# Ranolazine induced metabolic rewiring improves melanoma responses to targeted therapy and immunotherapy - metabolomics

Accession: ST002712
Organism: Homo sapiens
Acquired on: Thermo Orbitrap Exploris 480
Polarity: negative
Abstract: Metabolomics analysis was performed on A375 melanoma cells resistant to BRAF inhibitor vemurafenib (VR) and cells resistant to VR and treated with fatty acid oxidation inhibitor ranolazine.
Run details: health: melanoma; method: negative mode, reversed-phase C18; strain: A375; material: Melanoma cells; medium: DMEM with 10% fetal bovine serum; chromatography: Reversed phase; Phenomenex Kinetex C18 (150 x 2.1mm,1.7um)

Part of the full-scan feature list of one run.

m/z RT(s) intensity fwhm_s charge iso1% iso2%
207.106 115 1.2e6 3 - - -
265.148 116 2.6e7 1 1 12 4
297.153 116 8.5e6 2 1 17 6
83.025 116 1.8e6 12 - - -
221.121 117 1.2e7 9 1 10 1
207.106 117 1.6e6 4 1 9 -
239.067 117 1.3e6 1 - - -
311.169 117 2.4e7 2 1 17 5
309.174 118 2.8e6 2 1 18 4
279.164 118 7.9e5 2 1 13 -
353.200 119 2.0e6 2 1 17 -
325.184 119 2.8e7 2 1 19 4
397.227 119 1.2e6 1 1 13 -
293.179 119 5.9e6 2 1 14 4
116.929 120 5.1e6 8 - - -
213.150 120 2.2e6 2 1 16 -
419.151 120 7.1e5 2 - - -
599.320 120 7.9e6 1 1 33 8
339.200 121 2.2e7 2 1 20 5
400.140 121 1.9e6 2 1 24 -
697.342 121 1.9e6 1 1 54 -
307.195 121 1.4e6 1 - - -
417.155 121 7.9e8 2 1 25 4
403.140 121 2.4e8 2 1 23 3
393.111 121 3.5e7 2 1 21 32
715.276 121 5.3e6 1 1 49 14
420.130 121 4.5e6 2 1 25 -
337.206 121 2.6e6 1 1 21 -
104.289 121 2.5e6 2 - - -
453.271 121 2.0e6 4 1 32 -
251.093 121 1.5e6 1 - - -
524.299 121 1.4e6 2 1 32 -
748.529 121 1.3e6 2 1 38 -
930.980 121 9.7e5 2 2 89 -
199.134 121 9.4e5 2 - - -
443.142 121 8.9e5 2 - - -
729.385 121 8.7e5 1 - - -
100.785 121 8.2e5 2 - - -
751.910 121 7.5e5 1 - - -
265.148 121 7.2e5 1 - - -
571.291 121 7.2e5 1 - - -
641.406 121 7.0e5 1 - - -
202.079 121 6.5e6 2 1 15 -
227.400 121 3.2e6 2 - - -
775.297 121 2.2e6 2 1 56 -
429.180 121 9.1e5 13 - - -
473.283 121 2.1e6 1 1 31 -
117.929 121 1.2e6 2 - - -
227.397 121 8.3e5 3 - - -
722.513 121 8.2e5 2 1 32 -
381.232 122 1.4e6 2 - - -
116.929 122 9.7e6 2 - - -
141.017 122 3.9e6 4 1 4 -
321.211 122 1.5e6 1 - - -
257.176 122 9.9e5 1 - - -
293.176 122 2.7e6 2 1 20 -
343.213 123 1.4e6 2 1 24 -
134.895 123 1.4e6 2 - - -
357.134 123 1.0e6 2 1 29 -
419.151 123 8.9e5 13 - - -
788.545 125 3.9e6 11 1 46 -
787.533 125 1.1e6 9 - - -
143.108 125 2.1e6 2 1 8 -
299.186 125 1.0e6 2 1 19 -
239.060 125 4.8e6 1 1 7 9
223.028 125 1.7e6 1 - - -
366.222 125 1.0e6 4 - - -
240.059 125 7.5e5 1 - - -
760.513 126 2.1e6 9 1 44 -
786.529 126 2.0e6 11 - - -
293.176 126 1.6e6 1 1 21 -
836.545 126 1.6e6 10 1 46 -
271.192 126 7.9e5 1 1 16 -
134.895 127 1.7e6 4 - - -
446.170 127 1.2e6 15 1 15 -
351.203 128 8.4e6 14 - - -
465.305 128 4.5e6 2 1 30 5
365.164 128 3.6e6 15 1 11 10
239.129 128 1.6e6 2 1 14 -
157.123 128 1.4e6 4 - - -
227.165 129 1.5e6 2 1 12 -
435.122 129 1.3e6 1 1 25 34
285.207 130 7.1e5 2 - - -
371.244 130 7.7e5 2 1 28 -
211.134 130 1.7e6 2 1 15 -
463.328 130 1.1e6 2 1 23 -
157.123 130 1.2e7 2 1 11 -
487.419 130 2.1e6 2 1 32 4
255.197 130 1.3e6 2 1 24 -
488.065 131 6.8e7 1 1 24 36
551.061 131 8.6e6 1 1 25 32
134.895 131 2.1e6 7 - - -
606.001 131 1.3e6 1 1 39 32
492.058 131 9.6e5 2 1 23 -
194.082 131 9.1e5 1 - - -
519.391 132 2.1e6 12 - - -
411.170 132 1.4e6 13 - - -
865.503 132 3.3e6 2 1 58 -
428.874 133 1.0e6 1 1 10 72
389.292 133 1.0e6 11 - - -
403.289 133 1.1e6 15 1 29 93
283.264 133 9.6e5 37 - - -
375.294 133 2.2e7 16 1 20 3
365.218 133 1.8e7 13 1 13 7
305.197 133 1.2e7 13 1 12 2
533.406 133 4.3e6 19 1 36 5
352.207 133 1.1e6 13 - - -
449.295 133 9.6e5 6 1 22 32
407.266 133 9.5e5 19 - - -
306.197 133 8.5e5 12 1 24 -
520.394 133 7.1e5 10 1 17 -
468.290 133 9.4e5 25 1 14 -
313.079 134 2.2e6 1 - - -
257.176 134 1.7e6 1 1 16 -
141.017 134 3.2e6 10 - - -
425.185 134 2.3e6 14 - - -
867.519 134 1.5e6 2 1 62 -
389.309 134 7.5e7 28 1 24 3
467.287 134 4.2e6 30 - - -
255.233 134 1.0e6 51 - - -
417.341 134 8.6e5 26 1 23 -
307.194 134 7.9e5 13 1 12 -
817.503 135 1.2e6 2 1 48 -
171.139 135 1.3e7 1 1 11 -
388.156 135 4.6e6 2 1 24 4
501.435 135 2.9e6 1 1 35 5
477.344 135 1.3e6 1 1 30 -
116.929 136 1.2e7 3 - - -
271.228 136 7.3e5 3 - - -
881.519 137 1.3e6 4 1 58 -
746.514 137 7.3e5 16 - - -
470.261 138 1.6e6 15 - - -
834.528 138 1.0e6 16 - - -
117.929 138 2.0e6 4 - - -
269.212 138 9.1e5 3 1 21 -
445.353 138 9.5e6 4 1 29 -
431.338 138 2.2e6 4 1 26 7
313.239 138 1.7e6 2 1 21 -
366.222 138 1.3e6 6 - - -
766.540 138 8.9e5 25 1 49 16
116.929 139 1.7e7 2 - - -
134.895 139 1.1e6 3 - - -
157.052 139 1.0e6 1 - - -
83.025 139 3.3e6 4 - - -
343.171 140 2.1e6 4 1 19 -
117.929 140 2.1e6 1 - - -
421.309 140 1.7e6 4 - - -
742.540 140 7.7e5 26 - - -
389.292 140 7.4e5 5 - - -
907.534 140 7.1e5 2 1 40 -
819.519 140 4.4e6 2 1 50 15
233.155 140 7.1e5 1 - - -
297.244 141 7.2e5 2 1 18 -
333.228 141 1.9e6 1 1 18 -
185.155 141 1.2e6 3 1 13 -
114.934 141 9.8e5 2 - - -
165.041 142 9.6e5 1 - - -
857.519 143 6.2e6 2 1 50 15
883.534 143 2.2e7 2 1 52 15
775.550 143 2.5e6 9 1 49 12
98.171 143 1.1e6 2 - - -
341.174 143 2.8e6 17 - - -
114.934 143 1.3e6 2 - - -
158.939 143 1.2e6 9 - - -
909.550 144 1.2e6 2 1 62 17
821.534 144 1.0e6 2 1 49 15
205.160 145 1.5e6 2 1 16 -
145.052 145 7.4e5 1 - - -
114.934 145 1.1e6 2 - - -
250.145 145 7.4e5 1 1 16 -
431.301 146 1.1e6 3 1 27 5
199.170 146 8.4e5 2 - - -
833.518 146 1.5e6 4 - - -
529.466 147 1.7e6 2 1 35 4
199.170 147 4.4e6 1 1 13 -
114.934 147 1.4e6 2 - - -
116.929 148 2.0e7 2 1 0 -
297.244 148 7.1e5 2 1 17 -
117.929 148 3.1e6 12 - - -
134.895 148 1.6e6 3 - - -
116.929 148 2.7e7 2 1 0 -
859.534 148 1.7e6 6 1 52 16
158.939 148 1.3e6 4 - - -
871.534 150 1.8e6 4 1 49 19
116.929 152 2.4e7 1 1 0 -
213.186 152 1.3e6 2 1 15 -
134.895 152 1.3e6 5 - - -
301.217 152 1.3e6 2 1 18 -
437.291 153 1.5e6 1 1 24 -
443.242 153 1.5e6 29 - - -
413.247 153 1.1e6 1 1 20 31
116.929 153 2.2e7 2 - - -
909.550 153 1.6e6 4 1 56 -
128.010 153 7.2e5 6 - - -
361.260 154 2.5e7 2 1 21 2
337.215 154 5.8e6 2 1 17 31
347.244 154 2.8e6 2 1 22 2
83.025 154 2.8e6 14 - - -
134.895 156 1.6e6 4 - - -
141.017 156 2.0e6 3 - - -
